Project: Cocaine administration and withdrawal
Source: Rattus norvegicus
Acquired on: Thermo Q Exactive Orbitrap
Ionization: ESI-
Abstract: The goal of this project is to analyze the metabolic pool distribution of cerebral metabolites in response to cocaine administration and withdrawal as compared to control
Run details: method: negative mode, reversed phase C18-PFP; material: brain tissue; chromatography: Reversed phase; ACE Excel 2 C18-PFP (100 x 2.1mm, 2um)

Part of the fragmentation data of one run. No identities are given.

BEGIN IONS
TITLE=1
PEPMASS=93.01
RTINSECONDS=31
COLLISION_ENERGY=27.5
92.92 100
END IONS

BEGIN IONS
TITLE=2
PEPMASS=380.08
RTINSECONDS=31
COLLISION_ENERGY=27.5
282.07 100
335.93 18
361.98 15
158.94 11
283.01 8
335.11 6
264.05 4
361.00 3
291.93 3
END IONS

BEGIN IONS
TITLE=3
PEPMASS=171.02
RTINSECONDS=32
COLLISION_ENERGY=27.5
126.94 100
171.16 9
END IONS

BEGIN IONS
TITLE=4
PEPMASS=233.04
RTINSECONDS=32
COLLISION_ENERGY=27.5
144.87 100
170.97 18
214.96 6
END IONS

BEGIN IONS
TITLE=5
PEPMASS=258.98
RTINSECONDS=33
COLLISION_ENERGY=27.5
241.01 100
END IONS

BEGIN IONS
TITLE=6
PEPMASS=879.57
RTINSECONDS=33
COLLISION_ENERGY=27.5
781.59 100
579.20 99
580.00 77
780.86 66
707.30 60
458.95 33
838.63 29
539.34 28
578.52 27
618.33 27
861.96 25
779.88 25
671.27 24
860.85 23
704.24 21
663.15 17
778.00 17
583.10 17
END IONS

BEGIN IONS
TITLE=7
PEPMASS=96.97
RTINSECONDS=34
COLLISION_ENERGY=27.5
97.04 100
78.95 1
END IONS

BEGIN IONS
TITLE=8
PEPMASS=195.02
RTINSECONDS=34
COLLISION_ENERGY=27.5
176.93 100
96.92 4
END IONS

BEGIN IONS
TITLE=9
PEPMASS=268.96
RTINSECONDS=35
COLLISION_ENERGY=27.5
170.92 100
250.97 3
END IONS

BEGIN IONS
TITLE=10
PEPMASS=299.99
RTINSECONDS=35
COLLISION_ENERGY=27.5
198.98 100
96.88 87
282.12 84
264.08 22
201.02 13
184.04 12
281.49 6
180.84 4
154.10 3
166.01 3
END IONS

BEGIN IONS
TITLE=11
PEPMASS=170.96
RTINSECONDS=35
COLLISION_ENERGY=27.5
78.83 100
170.94 6
126.91 4
152.87 3
END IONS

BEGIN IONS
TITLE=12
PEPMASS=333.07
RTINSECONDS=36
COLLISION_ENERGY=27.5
152.90 100
240.93 64
END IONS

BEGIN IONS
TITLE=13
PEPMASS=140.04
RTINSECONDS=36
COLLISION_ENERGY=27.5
78.84 100
139.93 47
END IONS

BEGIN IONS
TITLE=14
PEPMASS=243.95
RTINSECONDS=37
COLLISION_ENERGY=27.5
96.89 100
181.85 94
199.61 70
146.09 29
198.68 7
180.51 6
197.53 4
168.04 3
END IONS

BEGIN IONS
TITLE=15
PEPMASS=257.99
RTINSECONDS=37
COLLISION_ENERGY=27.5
170.98 100
END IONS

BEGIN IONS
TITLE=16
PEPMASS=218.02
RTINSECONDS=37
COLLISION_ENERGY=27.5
168.15 100
END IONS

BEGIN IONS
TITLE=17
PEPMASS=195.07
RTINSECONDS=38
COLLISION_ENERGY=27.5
128.97 100
176.93 33
158.97 16
98.90 5
END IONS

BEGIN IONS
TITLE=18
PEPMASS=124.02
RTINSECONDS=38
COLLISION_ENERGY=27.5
124.05 100
END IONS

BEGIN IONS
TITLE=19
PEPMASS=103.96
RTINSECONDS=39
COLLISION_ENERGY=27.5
104.02 100
74.08 1
END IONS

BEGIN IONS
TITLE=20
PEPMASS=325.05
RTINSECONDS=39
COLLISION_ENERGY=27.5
145.00 100
179.02 8
END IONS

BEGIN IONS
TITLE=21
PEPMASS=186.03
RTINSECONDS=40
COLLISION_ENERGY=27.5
167.00 100
165.94 52
147.02 49
148.06 42
168.09 40
123.91 31
91.98 29
140.95 21
145.98 19
122.03 19
92.99 17
90.93 17
122.92 17
165.21 15
115.96 14
155.06 11
134.94 10
117.04 10
END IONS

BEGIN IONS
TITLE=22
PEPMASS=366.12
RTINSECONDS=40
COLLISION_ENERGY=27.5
178.92 100
186.02 30
184.95 22
276.09 8
161.01 6
320.92 5
280.96 5
184.02 4
143.00 4
113.05 4
246.11 4
180.09 3
274.95 3
END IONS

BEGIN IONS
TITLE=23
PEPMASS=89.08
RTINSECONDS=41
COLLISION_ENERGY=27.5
88.94 100
70.88 17
58.97 11
END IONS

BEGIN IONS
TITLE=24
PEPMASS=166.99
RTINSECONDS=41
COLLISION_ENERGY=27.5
166.96 100
123.85 35
END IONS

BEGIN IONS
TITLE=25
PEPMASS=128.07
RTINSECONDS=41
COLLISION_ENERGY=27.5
127.93 100
END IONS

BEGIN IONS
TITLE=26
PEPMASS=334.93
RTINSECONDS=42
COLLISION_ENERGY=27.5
167.09 100
END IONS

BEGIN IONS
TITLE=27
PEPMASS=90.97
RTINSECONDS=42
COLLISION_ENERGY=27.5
91.04 100
89.01 2
71.06 2
59.01 2
END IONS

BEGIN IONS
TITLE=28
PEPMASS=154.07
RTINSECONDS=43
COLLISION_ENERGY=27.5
154.02 100
136.02 24
137.01 21
109.09 2
110.09 2
93.01 2
108.05 1
117.94 1
END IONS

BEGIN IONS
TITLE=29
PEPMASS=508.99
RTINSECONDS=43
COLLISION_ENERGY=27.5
167.02 100
END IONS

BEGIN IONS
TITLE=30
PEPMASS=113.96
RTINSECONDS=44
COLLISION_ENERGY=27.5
113.94 100
END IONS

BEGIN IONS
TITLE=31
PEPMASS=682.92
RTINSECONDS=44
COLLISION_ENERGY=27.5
340.91 100
622.80 12
323.09 5
220.99 5
503.01 5
280.97 3
END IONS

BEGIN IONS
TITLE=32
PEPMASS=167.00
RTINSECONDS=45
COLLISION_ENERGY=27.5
167.00 100
123.97 43
106.96 10
123.18 3
124.97 2
102.10 2
END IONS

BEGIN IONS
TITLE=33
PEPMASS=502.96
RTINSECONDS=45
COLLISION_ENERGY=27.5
425.11 100
484.91 70
280.81 29
221.04 21
340.91 16
262.83 14
178.98 14
161.06 7
442.97 5
466.93 5
END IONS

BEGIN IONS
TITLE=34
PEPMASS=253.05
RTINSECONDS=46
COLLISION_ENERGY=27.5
178.86 100
160.90 46
142.96 38
101.04 36
119.01 31
113.02 25
88.94 24
130.93 12
91.10 11
151.08 10
149.06 9
86.91 5
124.86 4
END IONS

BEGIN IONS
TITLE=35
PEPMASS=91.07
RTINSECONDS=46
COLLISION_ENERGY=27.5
90.92 100
70.99 6
59.02 5
89.01 4
END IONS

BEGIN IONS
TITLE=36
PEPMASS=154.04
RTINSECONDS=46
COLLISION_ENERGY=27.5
153.95 100
136.99 20
136.02 20
110.04 2
109.02 2
93.02 2
117.98 1
107.91 1
END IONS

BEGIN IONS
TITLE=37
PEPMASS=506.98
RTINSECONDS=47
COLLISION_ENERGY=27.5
253.08 100
END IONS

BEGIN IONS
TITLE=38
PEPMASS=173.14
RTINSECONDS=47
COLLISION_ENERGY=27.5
131.03 100
173.04 24
154.96 6
156.11 3
END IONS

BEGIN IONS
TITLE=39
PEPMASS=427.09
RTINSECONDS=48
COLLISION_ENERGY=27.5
173.03 100
131.06 3
END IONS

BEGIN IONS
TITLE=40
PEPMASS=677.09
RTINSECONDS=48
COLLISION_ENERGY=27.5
503.12 100
340.96 51
425.00 21
221.13 5
323.11 4
383.20 4
485.18 4
280.98 4
442.87 3
END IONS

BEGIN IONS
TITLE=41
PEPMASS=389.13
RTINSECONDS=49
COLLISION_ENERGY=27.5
372.14 100
165.06 54
284.99 36
328.04 16
END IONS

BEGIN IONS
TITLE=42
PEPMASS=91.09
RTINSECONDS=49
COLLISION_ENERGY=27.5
90.95 100
70.94 9
59.04 5
88.99 4
END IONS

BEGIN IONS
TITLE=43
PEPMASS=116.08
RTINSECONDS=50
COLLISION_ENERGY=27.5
116.06 100
END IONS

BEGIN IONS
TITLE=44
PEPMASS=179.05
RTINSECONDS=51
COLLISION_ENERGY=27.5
178.95 100
135.87 30
160.88 3
136.86 2
142.91 1
END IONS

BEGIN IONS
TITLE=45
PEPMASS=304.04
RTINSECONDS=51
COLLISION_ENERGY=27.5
224.07 100
225.10 10
222.00 6
148.95 5
110.07 3
260.04 3
END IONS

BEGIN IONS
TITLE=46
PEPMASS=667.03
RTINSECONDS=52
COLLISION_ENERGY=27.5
504.07 100
503.14 75
340.94 63
342.03 49
605.96 44
588.02 25
425.86 21
546.23 18
605.22 16
424.95 13
323.18 10
324.14 10
505.05 7
587.16 6
221.09 5
647.93 5
545.22 4
280.84 3
END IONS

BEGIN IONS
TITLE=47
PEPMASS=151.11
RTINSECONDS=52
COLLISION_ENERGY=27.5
151.00 100
107.89 8
74.01 1
END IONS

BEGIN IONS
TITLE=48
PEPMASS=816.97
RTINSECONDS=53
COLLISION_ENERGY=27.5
664.95 100
502.93 39
604.94 17
341.03 12
587.02 11
545.24 10
323.17 8
424.99 3
END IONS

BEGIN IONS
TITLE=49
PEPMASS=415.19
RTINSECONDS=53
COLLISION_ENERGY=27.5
178.98 100
253.05 38
160.90 26
142.95 21
221.07 21
261.98 18
235.07 16
262.93 7
341.02 6
281.06 5
323.14 4
148.98 3
131.00 3
END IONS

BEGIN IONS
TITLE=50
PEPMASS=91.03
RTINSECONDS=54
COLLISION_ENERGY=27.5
90.89 100
70.92 9
59.08 5
88.94 3
END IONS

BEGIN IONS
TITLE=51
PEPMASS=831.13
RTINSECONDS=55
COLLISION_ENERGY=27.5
415.14 100
END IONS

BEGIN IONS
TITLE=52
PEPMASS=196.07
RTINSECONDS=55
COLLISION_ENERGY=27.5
178.93 100
152.06 54
135.01 38
134.06 9
END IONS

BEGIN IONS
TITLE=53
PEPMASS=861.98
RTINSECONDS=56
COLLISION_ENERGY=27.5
664.97 100
502.97 34
604.93 17
587.16 13
341.03 13
545.27 8
646.97 4
323.16 4
425.00 3
END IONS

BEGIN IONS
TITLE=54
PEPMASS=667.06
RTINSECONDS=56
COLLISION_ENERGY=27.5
503.05 100
340.96 47
503.96 45
442.87 22
383.20 15
485.18 14
342.02 13
586.98 11
588.08 9
443.94 8
323.14 7
425.80 6
604.77 6
424.80 6
606.10 5
384.29 5
486.22 5
647.01 4
END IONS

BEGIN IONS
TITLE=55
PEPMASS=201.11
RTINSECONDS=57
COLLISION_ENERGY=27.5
156.07 100
END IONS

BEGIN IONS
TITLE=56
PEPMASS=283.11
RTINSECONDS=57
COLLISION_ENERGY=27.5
150.89 100
151.99 5
END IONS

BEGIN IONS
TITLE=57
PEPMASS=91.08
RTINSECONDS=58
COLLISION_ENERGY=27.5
90.96 100
70.89 9
58.89 6
89.00 4
END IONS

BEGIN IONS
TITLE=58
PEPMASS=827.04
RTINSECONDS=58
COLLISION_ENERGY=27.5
664.93 100
323.07 78
503.08 45
587.03 41
749.08 37
604.85 23
545.26 21
707.31 21
766.90 17
340.96 12
809.13 7
502.39 6
424.89 5
443.03 4
END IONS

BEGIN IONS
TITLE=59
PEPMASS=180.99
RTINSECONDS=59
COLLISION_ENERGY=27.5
180.92 100
137.92 68
121.96 5
136.99 5
139.07 4
END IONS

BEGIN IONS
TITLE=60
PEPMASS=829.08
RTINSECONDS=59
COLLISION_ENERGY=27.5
665.01 100
502.99 50
666.00 44
323.01 34
604.97 24
586.95 23
340.94 22
504.06 15
545.19 14
749.16 13
605.97 10
767.96 10
588.07 10
766.93 10
750.06 8
708.24 8
707.22 7
546.29 7
END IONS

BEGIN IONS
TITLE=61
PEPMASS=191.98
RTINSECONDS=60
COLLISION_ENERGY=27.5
148.07 100
END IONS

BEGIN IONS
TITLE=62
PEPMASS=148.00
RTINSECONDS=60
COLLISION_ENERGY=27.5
147.92 100
118.94 8
120.00 6
129.97 1
104.06 1
106.03 1
121.01 1
91.97 1
END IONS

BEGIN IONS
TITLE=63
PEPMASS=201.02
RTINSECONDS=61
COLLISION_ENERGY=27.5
155.95 100
73.99 16
157.09 9
131.05 7
170.10 6
182.88 5
141.17 3
END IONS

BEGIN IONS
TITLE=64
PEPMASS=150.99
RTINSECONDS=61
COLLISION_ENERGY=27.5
150.92 100
100.02 20
50.22 18
136.05 1
107.11 1
END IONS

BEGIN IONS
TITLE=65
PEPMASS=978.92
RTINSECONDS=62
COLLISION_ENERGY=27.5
827.04 100
665.10 14
416.83 8
766.86 4
END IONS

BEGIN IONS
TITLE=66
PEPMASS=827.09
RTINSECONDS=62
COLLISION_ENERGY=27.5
665.04 100
503.01 59
748.98 32
767.01 23
586.90 16
707.29 14
340.88 12
442.86 9
383.07 7
604.75 6
485.07 5
545.26 4
END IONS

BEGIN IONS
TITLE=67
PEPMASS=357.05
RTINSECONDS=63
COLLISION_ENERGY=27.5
277.08 100
278.17 13
END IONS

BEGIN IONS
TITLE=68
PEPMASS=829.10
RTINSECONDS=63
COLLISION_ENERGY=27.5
665.03 100
666.01 66
502.98 49
503.93 23
749.07 23
323.06 21
750.04 18
586.97 15
767.97 15
588.02 12
766.93 12
340.96 11
708.19 6
604.79 6
442.86 6
545.31 6
707.26 6
324.18 5
END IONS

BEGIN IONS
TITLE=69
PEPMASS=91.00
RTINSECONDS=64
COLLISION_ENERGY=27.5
90.94 100
70.86 10
58.96 7
89.02 4
END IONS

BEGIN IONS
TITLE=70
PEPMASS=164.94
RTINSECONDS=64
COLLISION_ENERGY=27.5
164.95 100
136.95 70
138.00 4
148.93 2
END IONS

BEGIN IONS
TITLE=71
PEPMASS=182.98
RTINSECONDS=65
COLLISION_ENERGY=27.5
164.89 100
END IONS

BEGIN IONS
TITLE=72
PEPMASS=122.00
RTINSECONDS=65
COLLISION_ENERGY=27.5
121.90 100
78.05 7
END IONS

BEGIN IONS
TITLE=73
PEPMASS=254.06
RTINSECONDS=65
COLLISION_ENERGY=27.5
180.03 100
120.96 50
210.07 33
235.99 14
179.23 12
192.12 11
139.91 9
211.10 6
164.89 6
121.98 5
235.15 5
110.94 4
191.02 4
END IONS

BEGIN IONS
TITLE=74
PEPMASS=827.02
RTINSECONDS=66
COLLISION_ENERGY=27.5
665.03 100
502.98 60
749.15 31
340.99 25
604.92 24
766.92 22
545.25 20
707.20 17
587.17 14
442.88 5
383.20 4
425.08 4
485.08 4
END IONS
